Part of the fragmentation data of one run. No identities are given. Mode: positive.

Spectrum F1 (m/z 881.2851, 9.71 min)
116.057 38, 142.935 25, 172.117 159, 173.121 55, 243.945 29, 268.026 40, 286.035 36, 287.039 36, 288.032 52, 322.076 26,
471.107 999, 472.107 201, 473.105 614, 474.105 190, 475.102 106, 490.861 22, 550.196 24, 703.803 23

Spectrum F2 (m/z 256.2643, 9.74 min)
111.118 68, 126.099 81, 134.096 83, 139.988 60, 189.167 66, 195.140 60, 195.165 66, 195.911 76, 195.992 66, 207.172 68,
214.122 60, 233.053 55, 239.257 60, 240.935 70, 247.150 65, 249.880 63, 254.066 58, 256.265 999

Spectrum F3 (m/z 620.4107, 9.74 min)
144.080 70, 226.961 54, 231.132 102, 263.119 71, 367.081 60, 451.215 67, 534.879 56, 564.063 67, 584.356 57, 609.922 53,
617.443 161, 617.951 76, 618.432 156, 618.584 63, 620.411 999

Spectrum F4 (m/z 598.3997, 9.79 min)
144.080 47, 177.112 41, 226.952 94, 226.993 47, 345.160 44, 430.913 70, 460.760 40, 466.206 42, 484.702 58, 542.340 48,
562.345 51, 566.893 71, 587.910 43, 595.760 47, 595.896 73, 596.419 73, 596.613 78, 598.401 999

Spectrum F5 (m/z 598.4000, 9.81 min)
158.961 53, 165.115 40, 185.891 42, 188.103 44, 226.953 65, 277.169 46, 294.940 61, 310.259 41, 327.160 48, 339.163 48,
362.928 90, 365.812 43, 558.334 41, 587.403 84, 595.339 55, 595.923 67, 596.406 90, 598.399 999

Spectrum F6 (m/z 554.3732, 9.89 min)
133.090 40, 144.075 32, 166.085 33, 226.953 56, 233.112 34, 254.139 33, 288.164 33, 335.249 33, 352.903 36, 370.827 41,
459.198 35, 463.237 35, 493.593 37, 543.372 32, 544.913 41, 551.304 32, 552.393 48, 554.370 999

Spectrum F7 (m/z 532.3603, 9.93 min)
125.120 42, 133.090 38, 226.951 60, 232.128 32, 254.142 32, 276.155 36, 291.158 40, 314.240 28, 395.726 29, 397.220 33,
453.789 29, 465.209 30, 465.243 36, 521.361 35, 521.876 31, 530.005 40, 530.564 30, 532.355 999

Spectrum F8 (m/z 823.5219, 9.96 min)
118.056 33, 216.918 29, 226.955 48, 337.216 36, 349.197 52, 350.209 32, 422.977 33, 465.212 66, 497.310 48, 523.605 31,
553.514 35, 556.855 30, 567.278 120, 568.275 30, 623.081 30, 670.966 44, 821.201 30, 823.517 999

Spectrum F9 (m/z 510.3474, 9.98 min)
144.084 124, 196.061 83, 226.953 128, 242.922 158, 275.204 75, 288.918 87, 310.305 79, 352.218 79, 411.468 79, 432.452 83,
453.784 79, 471.779 81, 499.357 83, 499.853 83, 508.302 79, 508.360 89, 508.573 219, 510.345 999

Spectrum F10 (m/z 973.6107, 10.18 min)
225.105 86, 226.949 186, 226.993 87, 294.939 105, 347.090 93, 362.928 114, 430.914 99, 463.139 130, 515.259 89, 548.255 84,
634.878 129, 675.304 114, 701.365 101, 702.857 179, 732.375 107, 838.839 114, 955.589 96, 973.606 999

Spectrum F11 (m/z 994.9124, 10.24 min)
226.953 124, 433.159 78, 439.207 89, 456.843 122, 496.316 97, 518.557 83, 522.596 999, 523.604 446, 524.605 219, 561.290 93,
610.313 103, 614.806 83, 678.067 83, 714.842 78, 768.384 105, 855.218 80, 952.360 78, 992.615 95

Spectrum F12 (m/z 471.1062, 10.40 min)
116.054 132, 133.107 97, 172.118 162, 190.017 80, 250.069 107, 268.941 78, 286.032 140, 288.919 88, 305.130 88, 334.193 88,
337.089 86, 357.144 76, 395.165 103, 457.345 76, 467.519 80, 467.790 82, 469.397 76, 471.105 999

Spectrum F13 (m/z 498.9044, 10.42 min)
78.969 65, 116.107 73, 143.924 65, 158.963 127, 225.191 65, 226.952 999, 227.957 99, 228.954 111, 294.939 119, 317.112 68,
362.925 303, 388.852 92, 430.919 81, 435.919 61, 466.296 61, 495.565 146, 496.566 241, 497.309 93

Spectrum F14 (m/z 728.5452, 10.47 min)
164.928 26, 226.951 78, 242.143 35, 378.246 28, 384.929 26, 430.915 33, 450.338 33, 456.840 33, 458.289 37, 472.305 447,
473.307 157, 474.305 25, 524.829 34, 550.624 25, 592.818 49, 685.434 44, 725.869 39, 728.543 999

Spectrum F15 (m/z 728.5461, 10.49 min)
208.188 24, 226.952 54, 242.141 36, 242.919 26, 362.941 34, 437.192 27, 450.322 64, 458.286 38, 472.186 26, 472.304 700,
473.306 212, 474.307 41, 592.809 37, 660.797 32, 685.445 32, 694.965 27, 709.405 24, 728.545 999

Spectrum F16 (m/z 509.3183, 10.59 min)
208.116 68, 226.957 134, 232.123 68, 246.803 97, 306.900 136, 314.026 70, 321.865 72, 371.163 70, 372.171 74, 423.731 80,
469.802 68, 471.121 142, 478.744 80, 489.807 154, 505.977 72, 506.520 74, 507.810 82, 509.314 999

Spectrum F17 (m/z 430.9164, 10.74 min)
139.045 50, 158.963 205, 167.035 49, 172.115 62, 173.135 47, 226.952 999, 227.180 57, 227.954 49, 265.154 44, 295.008 50,
307.231 46, 320.864 90, 362.926 75, 369.785 51, 385.140 52, 388.834 49, 428.288 44, 429.299 116

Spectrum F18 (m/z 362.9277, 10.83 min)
83.906 44, 135.054 53, 158.800 61, 158.965 413, 159.969 43, 160.969 39, 184.885 57, 216.760 43, 223.091 43, 226.952 999,
227.953 72, 277.175 55, 319.043 42, 328.262 50, 360.316 78, 361.216 64, 361.243 146, 361.320 47

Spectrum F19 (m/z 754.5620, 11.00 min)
124.144 29, 129.092 29, 226.953 86, 242.143 42, 256.974 34, 362.928 39, 430.910 34, 450.324 92, 472.303 668, 473.304 144,
486.317 46, 487.315 28, 498.900 49, 709.382 37, 710.379 56, 711.384 61, 751.523 45, 754.558 999

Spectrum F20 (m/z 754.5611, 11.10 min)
107.968 46, 226.950 47, 405.924 36, 447.899 48, 450.319 53, 451.316 37, 463.920 35, 472.303 579, 473.309 130, 474.312 43,
486.315 75, 487.309 60, 498.908 44, 710.399 51, 711.377 84, 712.391 57, 751.520 39, 754.560 999

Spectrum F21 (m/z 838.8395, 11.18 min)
158.963 397, 226.952 999, 227.954 263, 362.924 164, 381.167 115, 430.912 127, 431.861 115, 452.527 113, 566.899 173, 574.010 108,
632.472 159, 634.873 258, 674.855 120, 702.870 256, 770.863 115, 817.573 111, 836.709 122, 838.841 141

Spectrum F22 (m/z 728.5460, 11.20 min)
129.089 26, 158.968 31, 224.180 27, 226.951 84, 242.139 39, 252.877 35, 321.869 25, 450.324 79, 458.288 51, 472.303 999,
473.306 344, 474.313 44, 524.826 25, 685.434 45, 686.437 49, 687.445 33, 726.626 26, 728.543 711

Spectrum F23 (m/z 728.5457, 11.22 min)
158.962 23, 189.159 17, 226.952 61, 242.139 32, 244.156 35, 344.225 16, 430.916 19, 431.183 17, 450.323 73, 451.330 18,
472.305 615, 473.310 228, 474.315 30, 548.866 17, 592.818 30, 685.429 49, 686.433 62, 728.544 999

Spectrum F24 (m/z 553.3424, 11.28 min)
135.052 28, 156.987 29, 184.892 29, 226.944 25, 283.341 31, 315.199 26, 414.176 23, 441.219 147, 442.220 65, 495.938 26,
497.280 999, 497.375 23, 498.282 444, 499.287 111, 520.595 35, 539.306 35, 551.261 27, 551.345 54

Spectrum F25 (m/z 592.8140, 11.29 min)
253.066 54, 294.952 53, 351.145 56, 352.915 64, 441.212 90, 456.846 53, 459.038 56, 497.284 999, 498.286 276, 499.286 56,
538.308 61, 553.331 130, 554.348 66, 578.546 53, 589.395 72, 589.450 61, 590.397 71, 590.538 53

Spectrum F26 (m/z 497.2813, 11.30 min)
78.904 64, 147.911 45, 156.982 45, 158.965 115, 184.896 45, 216.924 81, 226.951 518, 227.954 56, 229.113 58, 253.873 51,
362.931 105, 441.214 76, 453.493 51, 489.820 50, 494.564 999, 495.051 53, 495.569 637, 497.283 105

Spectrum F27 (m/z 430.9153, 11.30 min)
119.086 83, 158.966 64, 184.892 52, 226.952 999, 227.105 93, 227.961 111, 252.865 83, 264.990 69, 320.866 131, 428.320 66,
429.313 123

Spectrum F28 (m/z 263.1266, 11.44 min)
180.990 75, 207.883 54, 212.054 65, 239.840 53, 245.816 60, 252.865 75, 261.026 153, 261.132 883, 263.127 999

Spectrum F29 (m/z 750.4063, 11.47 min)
129.090 104, 223.056 93, 226.954 356, 362.926 98, 430.938 109, 472.304 495, 473.323 128, 479.848 100, 482.376 139, 498.907 104,
693.349 117, 696.353 113, 709.382 999, 709.657 130, 710.382 567, 711.384 552, 712.380 423, 746.859 269

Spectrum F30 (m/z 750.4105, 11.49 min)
158.967 42, 179.149 46, 226.951 73, 381.399 44, 390.844 42, 430.904 46, 437.095 47, 450.315 54, 472.307 158, 693.347 102,
695.335 47, 706.681 43, 709.380 999, 710.381 453, 711.380 482, 712.383 248, 713.389 57, 750.402 60

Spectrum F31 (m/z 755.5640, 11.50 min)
158.967 167, 226.954 144, 271.098 96, 278.004 96, 430.901 123, 470.285 100, 472.306 558, 473.307 228, 486.322 130, 621.471 102,
646.290 115, 709.371 123, 710.380 242, 711.378 999, 712.378 474, 713.381 186, 744.539 100, 755.560 286

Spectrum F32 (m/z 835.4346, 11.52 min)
158.943 95, 158.965 365, 226.950 999, 227.956 102, 312.288 111, 362.924 247, 400.790 90, 498.893 155, 498.935 92, 499.896 123,
566.890 449, 567.882 90, 631.467 187, 632.472 116, 634.873 224, 702.854 331, 768.438 130, 770.836 150

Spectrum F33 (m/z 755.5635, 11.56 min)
226.954 118, 362.927 80, 430.908 125, 431.913 68, 472.305 251, 473.310 95, 694.348 72, 695.351 257, 696.356 90, 709.384 77,
710.382 350, 711.386 999, 712.387 731, 713.389 309, 714.389 89, 752.395 62, 753.660 66, 755.565 144

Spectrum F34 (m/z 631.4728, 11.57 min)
109.105 96, 142.939 311, 144.939 109, 158.965 218, 165.133 109, 226.865 111, 226.951 810, 242.929 98, 267.175 96, 362.927 525,
375.234 111, 430.914 354, 549.487 118, 550.285 116, 600.376 102, 610.754 120, 629.497 98, 631.467 999

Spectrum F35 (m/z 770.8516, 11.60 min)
142.947 69, 158.964 176, 226.952 999, 345.074 94, 345.165 75, 362.922 145, 417.022 123, 430.916 236, 473.077 97, 498.900 246,
499.898 76, 500.913 83, 566.886 139, 631.473 122, 632.467 86, 634.877 343, 704.614 83, 770.852 85

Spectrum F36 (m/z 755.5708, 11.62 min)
149.138 19, 226.951 33, 472.299 60, 473.179 19, 621.453 19, 655.310 31, 694.356 25, 695.349 90, 696.349 49, 709.370 26,
710.385 314, 711.381 999, 711.775 19, 712.382 590, 713.385 168, 714.394 66, 752.422 43, 753.404 22

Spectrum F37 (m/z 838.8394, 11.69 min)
158.966 416, 226.951 999, 227.953 101, 294.940 112, 362.931 168, 369.217 99, 430.917 263, 498.901 195, 530.309 232, 531.311 143,
566.894 234, 631.474 242, 632.484 114, 633.470 132, 634.886 105, 702.867 672, 704.619 108, 767.455 155

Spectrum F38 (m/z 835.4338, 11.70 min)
158.966 190, 226.952 999, 297.134 113, 352.904 101, 362.929 151, 399.316 87, 430.912 226, 562.346 103, 566.895 296, 631.470 202,
632.476 135, 634.880 154, 702.858 105, 767.449 111, 768.544 94, 789.906 96, 831.676 105, 832.261 113

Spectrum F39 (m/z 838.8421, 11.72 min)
158.965 153, 226.953 999, 282.138 122, 344.218 101, 362.927 219, 415.086 135, 430.912 239, 452.285 127, 498.905 116, 530.314 284,
531.325 140, 537.944 114, 558.333 125, 566.889 494, 567.002 112, 631.472 228, 634.866 170, 702.865 258

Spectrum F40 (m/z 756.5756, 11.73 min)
146.117 69, 472.304 51, 473.312 34, 486.323 33, 632.444 33, 656.319 39, 695.345 42, 696.349 33, 697.360 47, 710.393 36,
711.379 830, 712.383 999, 713.386 275, 714.388 57, 715.393 38, 754.496 34, 754.568 93, 756.570 57

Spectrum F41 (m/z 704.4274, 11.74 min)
147.119 154, 158.964 395, 226.918 130, 226.952 999, 227.977 99, 248.174 108, 289.100 307, 290.098 101, 294.929 174, 345.158 410,
346.167 177, 362.926 234, 401.221 212, 417.194 91, 430.915 838, 498.905 165, 566.889 317, 704.423 768

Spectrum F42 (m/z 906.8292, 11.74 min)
114.138 106, 158.962 130, 226.951 999, 362.925 343, 430.912 142, 539.226 156, 559.237 132, 566.883 122, 566.934 114, 631.476 110,
634.873 154, 702.861 132, 767.434 128, 770.846 231, 771.868 120, 838.822 110, 903.405 102, 904.599 132

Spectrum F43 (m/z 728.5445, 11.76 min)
226.952 124, 238.909 39, 277.242 40, 317.020 39, 320.866 59, 380.261 44, 427.109 45, 430.914 62, 472.303 605, 473.306 241,
488.886 39, 493.120 38, 524.822 52, 685.439 225, 686.435 133, 687.443 80, 726.646 41, 728.540 999

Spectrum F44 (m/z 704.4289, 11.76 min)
147.118 289, 158.963 677, 189.166 186, 226.951 850, 289.099 346, 294.941 298, 345.163 393, 361.142 275, 362.136 144, 362.923 309,
401.226 246, 430.914 999, 431.921 182, 498.900 295, 566.888 160, 632.485 173, 693.344 155, 704.428 826

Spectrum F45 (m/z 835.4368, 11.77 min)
158.964 156, 173.156 99, 182.893 89, 226.952 999, 321.865 87, 353.829 89, 362.930 315, 369.208 113, 430.915 204, 566.889 497,
631.469 291, 632.475 115, 634.877 259, 702.866 283, 713.428 85, 770.861 101, 832.278 97, 835.430 113

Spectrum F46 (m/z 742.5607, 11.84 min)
129.090 93, 226.949 202, 232.181 123, 294.935 86, 333.107 81, 353.068 88, 366.919 101, 402.860 106, 450.323 126, 455.157 88,
472.304 999, 473.309 290, 559.306 90, 654.543 93, 673.616 81, 738.329 93, 740.575 97, 742.563 559

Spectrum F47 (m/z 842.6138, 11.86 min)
226.955 408, 362.928 128, 430.913 211, 458.285 192, 459.299 109, 498.901 135, 530.309 813, 531.310 516, 532.312 175, 558.339 190,
566.886 120, 567.911 184, 634.878 109, 702.865 156, 704.623 152, 771.594 96, 839.576 107, 842.611 999

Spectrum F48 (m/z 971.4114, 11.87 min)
214.169 103, 220.959 140, 226.952 999, 265.959 119, 294.942 126, 362.926 556, 430.725 130, 430.913 220, 566.903 146, 631.470 368,
634.873 135, 636.935 135, 699.451 114, 702.863 117, 767.444 117, 770.856 167, 817.522 103, 838.847 103

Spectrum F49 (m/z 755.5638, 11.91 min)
226.957 128, 420.873 51, 450.319 75, 472.306 457, 473.308 117, 474.307 61, 583.914 54, 619.650 63, 653.375 53, 655.323 86,
695.358 89, 696.347 52, 710.385 476, 711.382 999, 712.385 556, 713.383 173, 714.379 131, 755.564 238

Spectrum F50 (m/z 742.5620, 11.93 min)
158.967 19, 226.953 56, 242.139 16, 244.157 27, 276.228 19, 362.930 18, 372.180 16, 430.913 26, 434.954 17, 450.329 31,
451.328 22, 472.306 584, 472.906 22, 473.309 179, 474.315 23, 486.320 17, 739.767 17, 742.565 999

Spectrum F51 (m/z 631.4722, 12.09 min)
90.976 72, 142.939 291, 158.961 312, 221.042 93, 226.951 679, 227.961 128, 294.942 113, 362.926 311, 363.935 116, 430.913 428,
431.918 141, 440.219 83, 498.902 83, 566.955 93, 599.371 82, 628.544 75, 628.918 69, 631.468 999

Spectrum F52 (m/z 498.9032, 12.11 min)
158.966 231, 182.890 72, 201.208 67, 226.952 999, 227.952 125, 228.956 67, 252.874 130, 254.293 76, 294.941 106, 320.865 77,
362.926 150, 363.932 71, 430.906 120, 495.181 71, 495.564 219, 496.297 131, 496.339 84, 496.825 162

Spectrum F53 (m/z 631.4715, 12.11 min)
142.939 96, 142.970 122, 144.936 120, 158.965 604, 160.972 90, 226.951 806, 294.937 126, 362.925 999, 420.878 107, 430.911 249,
431.907 90, 536.581 156, 557.843 92, 572.530 90, 628.411 111, 628.895 99, 629.524 90, 631.465 988

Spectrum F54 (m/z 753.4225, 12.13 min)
226.951 140, 370.215 112, 472.304 224, 473.305 112, 566.895 101, 685.433 999, 686.442 575, 687.441 227, 688.430 149, 695.341 109,
709.380 710, 710.382 747, 711.378 620, 712.388 218, 713.393 99, 735.538 94, 750.419 106, 750.517 84

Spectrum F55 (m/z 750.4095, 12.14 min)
226.955 150, 277.179 54, 450.332 98, 472.298 57, 637.779 54, 663.445 74, 685.436 999, 686.443 231, 687.448 115, 693.341 99,
695.335 85, 696.360 58, 709.383 911, 710.381 350, 711.381 573, 712.382 298, 713.386 70, 748.561 66

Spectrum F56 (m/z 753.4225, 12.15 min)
158.829 57, 226.952 115, 472.306 192, 533.823 58, 685.440 999, 686.443 490, 687.445 144, 688.454 80, 693.362 150, 709.381 585,
710.390 549, 711.385 491, 712.390 307, 712.471 62, 749.493 58, 750.415 65, 751.503 70, 753.433 143

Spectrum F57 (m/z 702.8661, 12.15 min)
77.036 107, 142.940 121, 158.966 327, 226.954 974, 294.939 159, 362.930 354, 430.917 999, 444.273 92, 498.903 230, 551.335 105,
566.896 226, 631.477 448, 632.479 274, 634.878 126, 663.458 182, 699.465 165, 700.378 96, 700.590 92

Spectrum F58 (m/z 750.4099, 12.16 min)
226.951 137, 242.939 51, 362.929 53, 387.200 56, 447.922 48, 472.302 48, 473.331 49, 496.262 65, 685.348 55, 685.440 811,
686.442 196, 687.445 69, 709.385 999, 710.388 438, 711.380 483, 712.385 214, 713.397 91, 747.853 47

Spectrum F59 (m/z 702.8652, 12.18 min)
144.938 95, 158.964 391, 226.951 578, 294.936 135, 362.924 248, 430.913 999, 431.915 93, 495.131 113, 495.260 185, 498.898 417,
566.884 207, 631.461 119, 632.467 213, 638.499 93, 641.657 105, 663.445 141, 699.468 278, 700.451 97

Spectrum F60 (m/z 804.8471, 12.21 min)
73.992 35, 98.034 40, 100.116 36, 110.848 45, 143.122 39, 144.107 36, 146.116 999, 147.120 101, 158.963 45, 226.952 292,
294.932 60, 362.921 66, 430.910 120, 444.435 40, 465.220 35, 498.901 57, 634.869 72, 666.810 44

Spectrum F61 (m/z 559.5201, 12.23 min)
226.951 58, 271.892 68, 291.172 75, 296.998 75, 354.890 72, 357.162 89, 362.937 102, 410.358 70, 422.882 50, 491.332 70,
505.403 81, 553.659 75, 557.363 70, 559.523 999

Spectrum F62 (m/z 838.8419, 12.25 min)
142.940 80, 156.993 102, 158.964 224, 226.953 999, 362.933 173, 430.919 479, 458.385 92, 498.902 132, 566.887 206, 631.465 172,
632.515 95, 634.875 269, 702.865 370, 703.887 95, 705.619 94, 767.438 170, 770.837 102, 770.879 219

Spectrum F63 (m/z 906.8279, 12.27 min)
158.964 244, 216.921 92, 226.951 999, 294.939 120, 362.926 531, 378.907 100, 430.909 392, 431.909 152, 498.906 124, 516.912 100,
631.242 124, 631.464 100, 634.871 152, 635.298 94, 702.864 259, 767.433 109, 770.846 133, 797.272 94

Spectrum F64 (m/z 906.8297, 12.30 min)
158.962 203, 226.950 999, 294.937 191, 362.926 487, 430.915 260, 498.897 120, 566.884 230, 631.253 129, 631.466 191, 634.874 559,
702.860 321, 702.968 124, 770.847 297, 772.844 105, 838.829 97, 903.425 99, 903.550 163, 904.561 174

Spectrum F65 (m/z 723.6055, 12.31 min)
109.066 26, 235.136 26, 247.133 25, 250.946 28, 259.925 33, 331.221 28, 362.915 26, 439.218 26, 441.345 26, 442.345 26,
467.282 27, 685.430 999, 685.514 42, 686.436 373, 687.439 75, 720.464 28, 720.822 40, 721.465 57

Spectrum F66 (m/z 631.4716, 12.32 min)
142.938 386, 156.989 103, 158.967 282, 226.952 788, 227.953 93, 260.087 107, 362.925 717, 430.915 514, 498.899 196, 536.585 84,
559.998 84, 561.390 110, 562.406 93, 566.114 82, 566.885 122, 576.398 103, 629.370 696, 631.466 999

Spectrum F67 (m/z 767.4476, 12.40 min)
109.084 124, 142.937 106, 146.091 106, 226.952 999, 228.954 113, 357.738 124, 362.928 255, 430.916 479, 498.902 423, 566.892 328,
631.471 371, 634.879 221, 699.450 127, 704.618 122, 765.508 127, 765.584 115, 765.655 145, 767.438 251

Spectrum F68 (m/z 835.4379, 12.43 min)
158.965 121, 216.921 75, 226.952 999, 263.133 72, 362.921 152, 422.895 75, 430.914 104, 431.923 85, 498.907 143, 530.308 67,
566.892 269, 631.472 180, 632.453 68, 634.891 89, 656.644 67, 699.466 94, 702.867 148, 770.859 135

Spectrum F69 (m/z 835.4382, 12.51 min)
158.967 150, 226.953 999, 227.952 117, 295.943 107, 362.931 277, 363.924 164, 430.917 312, 498.898 254, 566.888 447, 631.469 404,
632.472 88, 633.488 94, 634.874 123, 699.454 103, 702.865 222, 704.890 103, 767.462 84, 833.625 146

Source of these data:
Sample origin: Cyanobacteria
Mass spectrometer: maXis
Preparation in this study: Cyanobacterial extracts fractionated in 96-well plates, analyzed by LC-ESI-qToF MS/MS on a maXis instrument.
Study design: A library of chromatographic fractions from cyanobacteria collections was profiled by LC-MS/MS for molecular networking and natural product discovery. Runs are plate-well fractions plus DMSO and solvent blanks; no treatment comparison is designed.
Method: LC-ESI-qToF MS/MS, maXis
Project: Cyanobacteria
Accession: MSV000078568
